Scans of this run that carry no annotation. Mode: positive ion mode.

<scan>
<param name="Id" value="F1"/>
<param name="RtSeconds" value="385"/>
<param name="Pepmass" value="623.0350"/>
<mz>331.952 351.960 393.969 413.974 415.975 455.988 457.985 475.994 477.990 478.988 540.006 541.011 558.018 623.033</mz>
<y>13 8 19 13 16 20 9 22 42 6 99 10 31 100</y>
</scan>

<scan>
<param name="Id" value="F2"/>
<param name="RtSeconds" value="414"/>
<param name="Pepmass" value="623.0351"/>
<mz>331.953 351.959 393.969 413.975 415.973 455.987 457.986 475.999 477.991 478.990 540.006 541.007 558.016 623.032</mz>
<y>12 10 22 12 12 15 7 19 43 5 94 9 36 100</y>
</scan>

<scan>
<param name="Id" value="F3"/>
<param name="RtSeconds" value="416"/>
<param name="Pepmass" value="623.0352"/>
<mz>331.953 351.960 353.954 393.968 395.965 413.977 415.970 455.987 475.995 477.988 540.005 541.006 558.018 623.033</mz>
<y>10 6 7 17 6 15 17 15 13 35 81 9 33 100</y>
</scan>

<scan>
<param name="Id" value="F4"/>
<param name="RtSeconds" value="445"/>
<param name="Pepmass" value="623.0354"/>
<mz>287.947 289.947 331.954 351.962 393.972 413.977 415.971 455.987 475.995 477.990 540.007 541.010 558.017 623.031</mz>
<y>5 5 8 9 24 18 12 20 25 46 100 11 37 96</y>
</scan>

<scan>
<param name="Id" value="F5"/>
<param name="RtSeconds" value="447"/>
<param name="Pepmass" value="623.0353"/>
<mz>331.952 351.957 353.959 393.971 413.980 415.972 455.990 475.997 477.990 540.008 541.010 558.016 559.021 623.032</mz>
<y>10 8 5 18 16 17 14 19 37 100 10 27 7 98</y>
</scan>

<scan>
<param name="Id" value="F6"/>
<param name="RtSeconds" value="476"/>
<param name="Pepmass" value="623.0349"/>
<mz>289.945 331.957 351.955 393.971 413.975 415.971 455.985 457.985 475.990 477.991 540.005 541.008 558.019 623.032</mz>
<y>8 6 8 22 17 14 18 7 18 37 100 12 23 89</y>
</scan>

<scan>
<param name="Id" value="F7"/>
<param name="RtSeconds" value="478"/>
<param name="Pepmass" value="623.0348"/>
<mz>289.942 331.956 351.961 353.955 393.971 413.979 415.972 455.987 475.992 477.989 540.008 541.010 558.015 623.031</mz>
<y>6 8 7 6 28 13 14 20 20 32 90 14 31 100</y>
</scan>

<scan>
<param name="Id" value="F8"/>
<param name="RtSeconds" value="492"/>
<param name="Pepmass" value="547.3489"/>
<mz>178.121 283.263 284.265 285.270 321.248 353.273 375.172 377.221 378.206 443.252 463.255 509.283 547.345</mz>
<y>3 45 14 6 2 3 3 3 2 3 2 3 100</y>
</scan>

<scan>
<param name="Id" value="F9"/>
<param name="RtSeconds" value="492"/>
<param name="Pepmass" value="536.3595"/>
<mz>89.060 95.084 166.168 202.106 283.263 284.266 371.993 377.225 526.285</mz>
<y>6 5 4 4 100 13 4 11 4</y>
</scan>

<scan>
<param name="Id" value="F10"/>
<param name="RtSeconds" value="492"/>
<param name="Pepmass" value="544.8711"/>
<mz>133.092 209.076 239.243 283.262 284.266 287.008 353.277 375.188 516.679</mz>
<y>3 4 4 100 17 4 4 5 3</y>
</scan>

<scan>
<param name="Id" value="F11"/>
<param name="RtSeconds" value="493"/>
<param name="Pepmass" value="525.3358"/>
<mz>87.045 121.099 125.129 133.090 164.106 177.107 254.140 283.262 284.268 285.270 375.174 393.221 437.259 525.333</mz>
<y>2 2 2 2 3 2 3 76 13 2 2 3 2 100</y>
</scan>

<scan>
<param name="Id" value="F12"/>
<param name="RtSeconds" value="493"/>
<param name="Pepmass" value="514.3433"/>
<mz>133.084 135.002 139.152 144.078 177.118 283.262 284.267 285.267 333.192 377.211 398.197 471.308</mz>
<y>5 3 3 3 4 100 19 5 7 4 3 4</y>
</scan>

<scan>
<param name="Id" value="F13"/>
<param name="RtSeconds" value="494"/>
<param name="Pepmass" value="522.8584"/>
<mz>133.090 144.076 165.165 175.094 177.147 191.009 222.142 239.236 272.171 283.261 284.268 285.262 289.163 463.168</mz>
<y>5 4 3 3 3 4 2 7 3 100 21 6 3 4</y>
</scan>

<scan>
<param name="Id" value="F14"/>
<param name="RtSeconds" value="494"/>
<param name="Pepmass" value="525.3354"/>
<mz>133.085 166.092 184.889 221.137 283.264 284.268 285.267 327.283 333.184 334.196 405.229 419.225 525.332</mz>
<y>1 1 1 1 18 3 1 1 1 1 1 1 100</y>
</scan>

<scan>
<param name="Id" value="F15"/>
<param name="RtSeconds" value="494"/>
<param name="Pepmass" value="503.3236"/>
<mz>83.086 89.062 131.068 133.088 135.119 197.082 239.228 283.260 284.270 285.271</mz>
<y>3 5 3 5 3 2 3 100 9 4</y>
</scan>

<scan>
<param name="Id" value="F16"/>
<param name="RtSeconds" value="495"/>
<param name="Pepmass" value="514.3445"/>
<mz>80.946 81.069 109.107 134.082 139.108 161.130 166.087 166.162 177.111 239.147 283.263 284.267 285.286 421.231</mz>
<y>4 3 3 4 4 3 3 4 3 4 100 12 3 3</y>
</scan>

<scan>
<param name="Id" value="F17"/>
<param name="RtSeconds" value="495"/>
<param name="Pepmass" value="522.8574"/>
<mz>123.113 135.002 136.974 166.089 283.264 284.263 285.270 300.955 302.991 311.166 315.014 333.170 519.396</mz>
<y>3 4 3 4 100 9 6 3 3 4 3 4 3</y>
</scan>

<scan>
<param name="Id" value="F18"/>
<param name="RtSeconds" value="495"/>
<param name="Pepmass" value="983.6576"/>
<mz>284.278 691.815 705.097 983.654</mz>
<y>6 6 5 100</y>
</scan>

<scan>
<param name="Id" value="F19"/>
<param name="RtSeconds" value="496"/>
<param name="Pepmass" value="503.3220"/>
<mz>133.089 283.262 284.262 503.320</mz>
<y>1 17 3 100</y>
</scan>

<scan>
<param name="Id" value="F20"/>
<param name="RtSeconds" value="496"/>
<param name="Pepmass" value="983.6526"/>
<mz>135.102 177.116 237.217 283.266 284.269 285.275 979.737 983.652</mz>
<y>2 5 2 5 3 4 2 100</y>
</scan>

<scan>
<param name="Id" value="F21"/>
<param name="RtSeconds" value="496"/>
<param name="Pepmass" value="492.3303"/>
<mz>162.053 177.115 217.115 283.264 284.266 285.269 333.199</mz>
<y>2 5 2 100 15 4 2</y>
</scan>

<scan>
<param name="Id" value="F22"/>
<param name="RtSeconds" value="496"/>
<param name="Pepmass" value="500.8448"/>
<mz>188.106 239.240 283.262 284.267 285.266 421.243 482.277</mz>
<y>2 2 100 22 3 2 2</y>
</scan>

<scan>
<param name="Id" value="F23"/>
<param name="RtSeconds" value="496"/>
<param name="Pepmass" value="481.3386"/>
<mz>89.061 101.056 107.088 109.102 133.085 135.099 206.895 283.262 284.267 285.270 289.167</mz>
<y>3 2 3 2 19 2 3 100 18 4 2</y>
</scan>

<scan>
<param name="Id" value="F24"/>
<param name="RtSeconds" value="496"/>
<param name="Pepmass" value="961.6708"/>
<mz>133.086 140.061 177.109 219.123 221.138 283.262 284.266 285.275 309.185 371.306 760.172 961.666</mz>
<y>19 5 6 6 15 100 17 6 5 5 5 6</y>
</scan>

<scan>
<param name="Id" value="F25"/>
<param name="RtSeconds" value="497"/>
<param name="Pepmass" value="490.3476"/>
<mz>109.099 133.087 144.082 162.911 166.100 178.108 197.082 283.263 284.265 285.273 333.195 377.234 421.235 487.317</mz>
<y>5 6 2 2 2 2 2 100 12 2 6 3 2 2</y>
</scan>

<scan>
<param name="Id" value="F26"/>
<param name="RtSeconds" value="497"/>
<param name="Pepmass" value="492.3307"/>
<mz>89.059 177.114 281.246 283.170 283.263 283.987 284.273 306.177 333.187</mz>
<y>6 6 6 5 100 5 18 6 6</y>
</scan>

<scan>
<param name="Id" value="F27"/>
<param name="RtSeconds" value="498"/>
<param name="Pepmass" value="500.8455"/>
<mz>95.053 223.060 223.126 239.057 239.239 283.265 284.271 371.920</mz>
<y>8 8 6 7 7 100 14 6</y>
</scan>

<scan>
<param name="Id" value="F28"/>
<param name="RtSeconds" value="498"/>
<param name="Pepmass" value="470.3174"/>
<mz>89.063 135.115 177.112 206.007 221.141 283.264 284.266 304.142 319.010 345.014 375.207 377.226 437.260</mz>
<y>3 2 7 3 3 100 26 3 3 3 5 11 3</y>
</scan>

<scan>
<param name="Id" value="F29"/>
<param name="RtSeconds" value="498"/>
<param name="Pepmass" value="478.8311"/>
<mz>95.087 97.102 131.075 133.087 166.090 178.116 239.240 265.164 283.262 284.264 285.267 324.710 364.175 436.179</mz>
<y>9 4 3 8 4 4 7 4 100 33 6 4 4 4</y>
</scan>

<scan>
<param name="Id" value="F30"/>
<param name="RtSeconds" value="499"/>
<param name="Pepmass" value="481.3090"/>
<mz>283.262 284.266 481.305</mz>
<y>7 1 100</y>
</scan>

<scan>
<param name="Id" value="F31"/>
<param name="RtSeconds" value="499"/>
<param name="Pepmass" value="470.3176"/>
<mz>95.087 97.101 133.084 137.130 177.114 192.110 283.262 284.266 285.267 286.268 298.245 325.226 333.187 377.186</mz>
<y>8 2 3 2 4 2 100 22 3 3 2 4 6 3</y>
</scan>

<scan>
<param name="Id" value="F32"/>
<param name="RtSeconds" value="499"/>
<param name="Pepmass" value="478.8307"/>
<mz>97.099 109.098 166.078 177.122 188.103 221.145 259.077 283.264 284.268 364.170 365.143 377.221 441.291</mz>
<y>3 8 3 4 3 3 3 100 15 8 4 5 3</y>
</scan>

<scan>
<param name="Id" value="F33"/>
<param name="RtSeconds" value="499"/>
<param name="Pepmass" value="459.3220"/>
<mz>133.087 151.957 152.946 177.112 219.207 232.063 239.238 264.209 269.244 283.263 284.267 285.272 457.284 457.354</mz>
<y>15 3 3 16 3 3 4 2 2 100 26 6 2 6</y>
</scan>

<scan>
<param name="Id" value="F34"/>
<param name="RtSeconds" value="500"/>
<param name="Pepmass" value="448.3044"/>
<mz>81.071 95.085 109.094 123.124 133.083 135.108 185.890 283.263 284.266 285.265 377.225 437.232</mz>
<y>2 5 2 3 3 3 2 100 24 3 3 3</y>
</scan>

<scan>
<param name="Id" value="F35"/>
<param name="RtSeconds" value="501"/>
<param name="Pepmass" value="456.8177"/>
<mz>174.074 176.060 205.092 221.136 229.207 239.235 281.260 283.262 284.268 363.433 434.268 437.241</mz>
<y>5 5 5 6 4 8 5 100 18 6 6 4</y>
</scan>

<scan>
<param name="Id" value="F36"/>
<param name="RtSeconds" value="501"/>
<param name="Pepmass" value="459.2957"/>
<mz>229.150 266.099 283.263 284.267 324.208 456.274 456.312 456.772 457.183 457.290 457.351 457.786 459.294</mz>
<y>1 1 13 4 1 1 1 1 1 1 4 1 100</y>
</scan>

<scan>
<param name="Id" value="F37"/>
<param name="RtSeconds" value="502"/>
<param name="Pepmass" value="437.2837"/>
<mz>83.084 90.065 109.101 134.089 177.104 189.909 283.233 283.267 284.269 315.806 351.239 435.301 437.278</mz>
<y>9 9 9 7 8 7 13 100 55 8 10 12 14</y>
</scan>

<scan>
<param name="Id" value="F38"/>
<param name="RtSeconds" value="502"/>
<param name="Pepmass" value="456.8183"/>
<mz>133.089 171.013 184.889 275.098 283.268</mz>
<y>50 42 53 37 100</y>
</scan>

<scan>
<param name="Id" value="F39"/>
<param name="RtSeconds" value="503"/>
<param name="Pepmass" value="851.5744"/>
<mz>283.261 851.570</mz>
<y>1 100</y>
</scan>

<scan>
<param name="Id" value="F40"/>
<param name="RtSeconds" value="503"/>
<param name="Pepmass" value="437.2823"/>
<mz>89.059 98.919 174.076 177.116 177.161 192.961 259.239 283.264 284.266 337.788</mz>
<y>10 8 9 8 9 8 19 100 44 9</y>
</scan>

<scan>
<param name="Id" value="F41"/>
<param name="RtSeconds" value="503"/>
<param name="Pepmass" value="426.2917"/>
<mz>81.067 95.084 109.102 117.097 121.099 133.088 136.121 177.107 283.262 284.265 285.266 333.186</mz>
<y>4 9 5 5 4 8 7 4 100 18 6 4</y>
</scan>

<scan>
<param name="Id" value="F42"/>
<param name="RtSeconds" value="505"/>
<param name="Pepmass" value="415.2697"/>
<mz>161.064 172.059 172.954 283.263 284.269 413.290 415.267</mz>
<y>25 37 24 100 24 22 24</y>
</scan>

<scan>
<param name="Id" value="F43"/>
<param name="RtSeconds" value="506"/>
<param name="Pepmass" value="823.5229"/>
<mz>230.113 330.936 351.079 763.524 764.522 821.509 821.551 823.518</mz>
<y>3 3 3 16 8 4 3 100</y>
</scan>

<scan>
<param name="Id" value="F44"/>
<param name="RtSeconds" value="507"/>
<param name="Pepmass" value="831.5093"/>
<mz>177.109 283.265 307.953 421.145 507.271 566.776 636.019 763.519 764.530 765.522 796.512</mz>
<y>6 11 4 3 3 3 3 100 31 10 3</y>
</scan>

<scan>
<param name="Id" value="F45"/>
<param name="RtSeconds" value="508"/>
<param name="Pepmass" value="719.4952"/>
<mz>284.266 719.491</mz>
<y>1 100</y>
</scan>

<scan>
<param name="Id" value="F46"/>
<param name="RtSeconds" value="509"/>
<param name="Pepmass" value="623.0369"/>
<mz>331.954 351.960 353.952 393.972 413.976 415.974 455.984 457.989 475.993 477.989 540.004 541.007 558.019 623.030</mz>
<y>10 7 5 21 9 14 15 7 16 28 78 10 23 100</y>
</scan>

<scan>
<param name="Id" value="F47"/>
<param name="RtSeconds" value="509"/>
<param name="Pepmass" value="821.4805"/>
<mz>510.206 728.862 763.519 764.518 765.519 819.414</mz>
<y>5 6 100 33 15 7</y>
</scan>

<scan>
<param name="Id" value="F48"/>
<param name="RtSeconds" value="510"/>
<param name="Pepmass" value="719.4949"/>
<mz>719.492 719.993</mz>
<y>100 1</y>
</scan>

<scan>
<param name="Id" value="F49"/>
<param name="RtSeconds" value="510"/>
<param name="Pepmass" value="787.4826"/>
<mz>89.062 133.083 140.067 283.264 284.267 505.247 515.199 517.184 697.499 719.493 720.487 721.504</mz>
<y>4 3 4 12 6 4 5 4 4 100 41 14</y>
</scan>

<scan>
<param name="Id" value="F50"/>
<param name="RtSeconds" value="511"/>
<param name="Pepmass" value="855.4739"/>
<mz>289.944 486.717 719.493 720.493 721.495 851.565 852.545</mz>
<y>4 4 100 33 12 4 5</y>
</scan>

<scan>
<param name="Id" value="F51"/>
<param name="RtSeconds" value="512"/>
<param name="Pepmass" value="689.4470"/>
<mz>549.468 689.443</mz>
<y>9 100</y>
</scan>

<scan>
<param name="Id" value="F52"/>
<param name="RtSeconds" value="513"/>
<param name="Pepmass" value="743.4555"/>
<mz>87.043 283.259 284.248 284.274 339.283 461.214 471.174 675.462 676.472 677.459 677.513</mz>
<y>5 21 6 7 5 6 7 100 41 17 5</y>
</scan>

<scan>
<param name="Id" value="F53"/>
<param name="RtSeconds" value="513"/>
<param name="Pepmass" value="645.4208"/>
<mz>284.274 645.417</mz>
<y>4 100</y>
</scan>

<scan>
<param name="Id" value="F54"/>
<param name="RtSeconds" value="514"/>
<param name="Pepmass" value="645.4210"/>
<mz>644.016 645.418</mz>
<y>16 100</y>
</scan>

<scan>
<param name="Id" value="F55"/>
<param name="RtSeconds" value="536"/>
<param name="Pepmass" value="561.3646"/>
<mz>109.104 133.086 134.092 146.029 201.047 267.272 309.274 311.294 312.287 314.911 441.349 457.275 526.350 561.362</mz>
<y>4 4 3 4 3 2 5 42 5 3 2 2 3 100</y>
</scan>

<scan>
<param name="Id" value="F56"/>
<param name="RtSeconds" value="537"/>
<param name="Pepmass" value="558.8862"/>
<mz>132.983 151.094 176.082 184.890 232.127 250.894 265.158 267.270 268.048 311.294 312.293 465.258</mz>
<y>8 7 8 13 7 10 10 9 9 100 25 8</y>
</scan>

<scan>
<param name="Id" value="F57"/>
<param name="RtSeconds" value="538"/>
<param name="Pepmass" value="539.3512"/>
<mz>133.085 166.085 177.110 180.186 239.094 281.295 282.292 311.293 312.292 314.297 356.784 371.235 381.306 539.351</mz>
<y>9 5 4 4 4 6 6 87 19 3 4 4 5 100</y>
</scan>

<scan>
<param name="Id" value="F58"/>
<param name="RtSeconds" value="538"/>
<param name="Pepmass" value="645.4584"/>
<mz>82.945 164.934 182.889 184.889 297.270 298.281 645.452</mz>
<y>6 4 5 8 5 5 100</y>
</scan>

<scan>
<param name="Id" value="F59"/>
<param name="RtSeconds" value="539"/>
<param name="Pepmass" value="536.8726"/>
<mz>111.120 133.080 166.093 175.040 190.096 243.122 248.123 282.276 300.321 311.295 312.294 313.303 439.340 535.331</mz>
<y>7 7 7 5 5 5 6 5 5 100 15 8 5 8</y>
</scan>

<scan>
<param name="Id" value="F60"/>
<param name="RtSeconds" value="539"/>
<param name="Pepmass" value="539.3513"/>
<mz>311.294 312.300 539.349</mz>
<y>9 3 100</y>
</scan>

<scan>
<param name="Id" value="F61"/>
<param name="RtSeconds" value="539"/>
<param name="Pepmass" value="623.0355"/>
<mz>289.944 331.956 393.967 413.976 415.969 455.986 457.980 475.994 477.988 540.007 541.006 558.018 559.015 623.034</mz>
<y>7 7 21 10 16 22 10 15 42 93 8 26 7 100</y>
</scan>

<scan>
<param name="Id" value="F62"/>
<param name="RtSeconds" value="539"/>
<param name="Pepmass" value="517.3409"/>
<mz>133.087 226.954 242.916 267.274 311.295 312.298 381.299 517.336</mz>
<y>19 5 4 5 100 27 5 55</y>
</scan>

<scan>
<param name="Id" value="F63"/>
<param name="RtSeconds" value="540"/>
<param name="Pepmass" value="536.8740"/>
<mz>144.078 189.102 217.111 267.263 282.277 283.267 311.295 312.301 313.298 333.179 365.170 377.225 525.286 535.325</mz>
<y>4 4 5 4 6 4 100 21 4 5 4 6 5 4</y>
</scan>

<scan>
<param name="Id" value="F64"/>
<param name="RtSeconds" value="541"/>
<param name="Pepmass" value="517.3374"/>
<mz>109.100 133.085 134.089 311.293 312.294 515.346 517.335</mz>
<y>1 1 1 12 3 1 100</y>
</scan>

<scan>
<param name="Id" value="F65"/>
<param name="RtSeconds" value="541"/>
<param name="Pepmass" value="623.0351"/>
<mz>331.956 351.957 393.970 395.965 413.977 415.975 455.989 457.984 475.995 477.989 540.009 541.007 558.016 623.030</mz>
<y>11 5 18 7 9 15 18 5 22 32 72 11 34 100</y>
</scan>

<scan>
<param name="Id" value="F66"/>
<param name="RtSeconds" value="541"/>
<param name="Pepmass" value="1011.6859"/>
<mz>90.057 90.971 284.811 548.775 1011.678</mz>
<y>2 2 2 3 100</y>
</scan>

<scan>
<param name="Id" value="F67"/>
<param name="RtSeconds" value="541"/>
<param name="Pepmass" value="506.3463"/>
<mz>89.059 109.103 133.002 133.089 169.204 177.107 239.106 284.178 311.295 312.301 336.013 421.234</mz>
<y>5 4 3 5 3 8 3 3 100 18 3 6</y>
</scan>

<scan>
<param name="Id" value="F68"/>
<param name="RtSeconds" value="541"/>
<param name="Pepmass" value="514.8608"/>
<mz>89.058 137.129 144.080 162.052 268.269 308.066 311.295 312.298 386.230</mz>
<y>8 4 5 5 4 3 100 23 3</y>
</scan>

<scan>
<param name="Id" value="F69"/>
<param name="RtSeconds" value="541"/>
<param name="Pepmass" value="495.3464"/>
<mz>89.059 101.060 133.090 161.116 177.109 311.102 311.295 312.300 313.297 346.781</mz>
<y>5 5 13 6 7 6 100 33 11 8</y>
</scan>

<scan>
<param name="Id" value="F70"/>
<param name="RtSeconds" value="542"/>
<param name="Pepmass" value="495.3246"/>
<mz>80.057 111.121 133.085 177.109 311.294 312.298 313.300 381.300 408.853 495.323</mz>
<y>3 3 9 3 100 23 5 4 2 42</y>
</scan>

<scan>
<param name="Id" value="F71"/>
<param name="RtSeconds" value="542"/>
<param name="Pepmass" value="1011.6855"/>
<mz>290.093 303.152 311.297 312.296 313.300 324.814 356.314 794.933 1011.678</mz>
<y>2 3 7 4 3 2 3 2 100</y>
</scan>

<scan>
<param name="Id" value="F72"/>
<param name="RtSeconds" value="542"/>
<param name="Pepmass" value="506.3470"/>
<mz>90.064 176.064 186.105 209.188 244.851 283.175 311.295 312.299 313.314 314.262 471.293 504.313</mz>
<y>4 8 5 5 7 5 100 13 5 4 5 5</y>
</scan>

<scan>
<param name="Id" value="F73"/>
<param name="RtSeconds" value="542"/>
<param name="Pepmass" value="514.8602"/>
<mz>95.087 109.105 133.078 133.094 135.089 176.071 213.065 221.143 300.812 311.294 312.297 329.131 512.504 513.354</mz>
<y>21 11 10 10 10 9 10 12 10 100 12 11 12 13</y>
</scan>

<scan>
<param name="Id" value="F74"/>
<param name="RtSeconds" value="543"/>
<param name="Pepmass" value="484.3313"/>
<mz>83.087 133.094 141.171 164.931 311.293 312.297 313.302 377.219</mz>
<y>6 6 5 10 100 32 8 9</y>
</scan>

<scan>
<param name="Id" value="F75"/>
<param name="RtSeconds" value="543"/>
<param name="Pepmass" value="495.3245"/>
<mz>311.295 312.297 495.323</mz>
<y>4 1 100</y>
</scan>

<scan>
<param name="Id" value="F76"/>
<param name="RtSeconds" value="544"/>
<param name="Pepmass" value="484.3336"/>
<mz>89.059 95.085 109.102 149.127 165.163 184.889 242.855 247.243 249.251 267.268 284.813 311.293 312.298 313.301</mz>
<y>2 6 6 3 3 3 3 3 4 3 3 100 27 5</y>
</scan>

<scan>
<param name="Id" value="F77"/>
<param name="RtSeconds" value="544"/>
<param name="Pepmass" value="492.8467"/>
<mz>89.056 95.089 133.090 221.144 239.146 267.267 311.293 312.263 312.298 313.307 344.808 376.239 490.337</mz>
<y>4 4 3 4 3 4 100 3 14 4 4 4 3</y>
</scan>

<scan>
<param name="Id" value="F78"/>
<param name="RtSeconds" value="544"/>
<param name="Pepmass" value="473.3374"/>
<mz>88.042 89.064 95.080 113.057 132.077 133.086 174.010 177.110 216.918 311.293 311.352 312.291 470.363</mz>
<y>4 3 3 3 3 8 4 5 4 100 3 13 7</y>
</scan>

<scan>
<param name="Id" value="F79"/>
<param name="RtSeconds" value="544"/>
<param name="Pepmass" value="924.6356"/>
<mz>436.226 922.016 923.004 924.633</mz>
<y>2 7 3 100</y>
</scan>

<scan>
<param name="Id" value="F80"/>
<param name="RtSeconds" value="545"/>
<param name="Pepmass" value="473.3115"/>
<mz>89.061 90.063 109.066 123.114 133.087 146.028 177.111 190.896 267.275 311.294 312.298 313.297 471.332 473.308</mz>
<y>4 5 3 3 6 4 5 3 3 83 20 3 3 100</y>
</scan>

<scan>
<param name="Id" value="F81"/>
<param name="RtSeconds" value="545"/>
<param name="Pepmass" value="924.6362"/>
<mz>312.298 922.008 924.632</mz>
<y>1 1 100</y>
</scan>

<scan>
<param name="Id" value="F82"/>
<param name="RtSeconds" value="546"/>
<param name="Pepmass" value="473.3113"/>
<mz>95.086 133.088 137.135 140.068 146.027 184.886 251.052 267.244 311.294 312.292 343.251 427.149 470.354 473.308</mz>
<y>1 1 1 1 1 1 1 1 9 2 1 1 1 100</y>
</scan>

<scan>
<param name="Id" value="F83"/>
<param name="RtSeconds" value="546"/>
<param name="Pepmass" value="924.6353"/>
<mz>923.627 924.630</mz>
<y>100 54</y>
</scan>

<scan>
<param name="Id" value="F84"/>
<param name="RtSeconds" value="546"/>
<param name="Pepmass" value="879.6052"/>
<mz>312.291 879.601</mz>
<y>1 100</y>
</scan>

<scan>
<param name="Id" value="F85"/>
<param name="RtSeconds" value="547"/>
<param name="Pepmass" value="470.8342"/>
<mz>200.952 252.206 311.295 361.173</mz>
<y>22 22 100 24</y>
</scan>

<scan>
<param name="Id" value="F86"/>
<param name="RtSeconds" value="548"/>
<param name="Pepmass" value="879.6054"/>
<mz>311.296 879.601</mz>
<y>1 100</y>
</scan>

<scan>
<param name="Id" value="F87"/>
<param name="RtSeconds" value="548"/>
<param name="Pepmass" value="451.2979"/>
<mz>196.867 265.008 311.295 449.285 451.297</mz>
<y>12 9 29 11 100</y>
</scan>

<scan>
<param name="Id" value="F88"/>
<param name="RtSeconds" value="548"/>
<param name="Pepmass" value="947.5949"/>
<mz>311.300 560.962 606.668 879.510 879.604 880.616 881.624 944.358</mz>
<y>5 5 5 7 100 25 23 5</y>
</scan>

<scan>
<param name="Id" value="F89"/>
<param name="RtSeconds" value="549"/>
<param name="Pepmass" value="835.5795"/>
<mz>311.294 835.573</mz>
<y>1 100</y>
</scan>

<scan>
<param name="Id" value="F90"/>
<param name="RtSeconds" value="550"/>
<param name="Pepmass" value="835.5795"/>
<mz>835.574</mz>
<y>100</y>
</scan>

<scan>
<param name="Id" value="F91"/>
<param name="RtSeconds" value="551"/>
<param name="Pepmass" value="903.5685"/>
<mz>311.290 771.583 791.554 835.573 836.577 837.591</mz>
<y>8 4 4 100 40 15</y>
</scan>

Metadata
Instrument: maXis
Treatment: Chenodeoxycholic acid
Setting: bioreactor
Time: 0 h
Title: Bile Acid Bioreactor Samples
Tags: Bile Acids
